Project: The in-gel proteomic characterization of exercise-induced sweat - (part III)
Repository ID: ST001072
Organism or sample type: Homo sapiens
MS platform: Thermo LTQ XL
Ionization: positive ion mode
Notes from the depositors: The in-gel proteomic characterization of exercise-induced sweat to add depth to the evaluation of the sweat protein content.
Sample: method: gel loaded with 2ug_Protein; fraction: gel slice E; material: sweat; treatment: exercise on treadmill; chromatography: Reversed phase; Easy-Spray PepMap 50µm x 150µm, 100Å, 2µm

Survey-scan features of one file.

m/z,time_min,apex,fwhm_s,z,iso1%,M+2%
986.942,28.88,3.0e4,51,-,-,-
829.409,28.88,2.1e4,37,-,-,-
1077.486,28.99,1.3e5,22,-,-,-
775.367,29.12,2.3e5,37,2,76,-
981.949,29.12,1.7e5,23,-,-,-
780.893,29.12,1.2e5,30,2,93,-
793.382,29.12,9.8e4,44,-,-,-
691.851,29.12,8.5e4,44,2,69,-
686.347,29.25,1.4e4,30,-,-,-
512.196,29.51,5.4e4,35,-,-,-
785.340,29.62,2.8e5,18,-,-,-
664.376,29.62,2.7e5,26,1,24,-
704.371,29.62,2.6e5,38,-,-,-
527.260,29.62,2.5e5,26,-,-,-
402.245,29.62,2.3e5,30,-,-,-
749.377,29.62,1.9e5,18,-,-,-
806.079,29.62,1.5e5,37,-,-,-
796.832,29.62,9.9e4,37,-,-,-
381.218,29.62,9.7e4,20,-,-,-
415.036,29.62,2.1e4,35,-,-,-
989.471,29.71,2.3e5,50,-,-,-
677.124,29.71,1.8e5,30,-,-,-
1231.595,29.71,1.7e5,27,1,61,-
1465.698,29.81,1.9e5,44,1,56,-
616.299,29.81,1.6e5,25,-,-,-
515.299,29.81,1.3e5,19,-,-,-
1203.635,29.81,1.2e5,31,-,-,-
516.208,29.81,7.3e4,50,-,-,-
656.814,29.81,6.4e4,67,-,-,-
1755.719,29.89,2.9e5,31,1,124,-
891.849,29.89,2.7e5,19,1,72,-
985.432,29.89,2.7e5,19,1,36,-
1153.511,29.89,2.6e5,13,-,-,-
518.907,29.89,2.5e5,19,3,107,-
1018.448,29.89,2.3e5,13,1,45,-
490.196,29.89,2.3e5,19,-,-,-
436.218,29.89,2.3e5,19,-,-,-
1056.534,29.89,2.3e5,13,-,-,-
908.351,29.89,2.2e5,19,2,82,-
561.229,29.89,2.1e5,19,-,-,-
